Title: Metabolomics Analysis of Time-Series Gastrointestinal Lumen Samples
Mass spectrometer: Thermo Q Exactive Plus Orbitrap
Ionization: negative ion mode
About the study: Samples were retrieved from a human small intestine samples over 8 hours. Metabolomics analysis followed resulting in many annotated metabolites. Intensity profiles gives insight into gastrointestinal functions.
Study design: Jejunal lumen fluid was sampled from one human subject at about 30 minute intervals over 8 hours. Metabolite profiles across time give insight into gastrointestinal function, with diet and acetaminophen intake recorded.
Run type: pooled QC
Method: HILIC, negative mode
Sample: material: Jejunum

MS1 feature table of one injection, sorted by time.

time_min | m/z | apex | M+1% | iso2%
1.39 | 134.863 | 3.1e5 | - | -
1.39 | 275.022 | 1.9e5 | - | -
1.39 | 577.064 | 1.4e5 | - | -
1.39 | 160.934 | 1.1e5 | - | -
1.39 | 299.022 | 1.0e5 | - | -
1.39 | 288.017 | 9.6e4 | 32 | -
1.40 | 144.922 | 5.5e5 | - | -
1.40 | 132.866 | 4.9e5 | - | -
1.40 | 372.111 | 3.4e5 | 18 | -
1.40 | 169.832 | 3.3e5 | - | -
1.40 | 167.835 | 3.0e5 | - | -
1.40 | 293.142 | 2.1e5 | - | -
1.40 | 171.830 | 1.8e5 | - | -
1.40 | 183.065 | 1.7e5 | - | -
1.40 | 133.990 | 1.6e5 | - | -
1.40 | 383.006 | 1.5e5 | - | -
1.40 | 245.000 | 1.3e5 | 16 | -
1.40 | 301.164 | 1.3e5 | - | -
1.40 | 115.038 | 1.2e5 | - | -
1.40 | 103.760 | 1.2e5 | - | -
1.40 | 215.018 | 1.0e5 | - | -
1.40 | 161.023 | 8.7e4 | - | -
1.40 | 129.018 | 4.0e5 | 14 | -
1.40 | 103.758 | 2.3e5 | - | -
1.41 | 89.023 | 2.6e5 | - | -
1.41 | 409.058 | 1.4e5 | 22 | -
1.42 | 215.127 | 5.9e5 | - | -
1.42 | 144.922 | 5.2e5 | - | -
1.42 | 173.007 | 5.0e5 | - | -
1.42 | 99.007 | 4.1e5 | - | -
1.42 | 111.007 | 3.7e5 | - | -
1.42 | 193.049 | 3.3e5 | 13 | -
1.42 | 369.027 | 3.2e5 | 18 | -
1.42 | 101.932 | 2.8e5 | - | -
1.42 | 278.152 | 2.7e5 | 17 | 29
1.42 | 85.028 | 2.6e5 | - | -
1.42 | 236.003 | 2.6e5 | - | -
1.42 | 125.059 | 2.5e5 | - | -
1.42 | 506.041 | 2.4e5 | 16 | -
1.42 | 534.072 | 2.0e5 | 23 | -
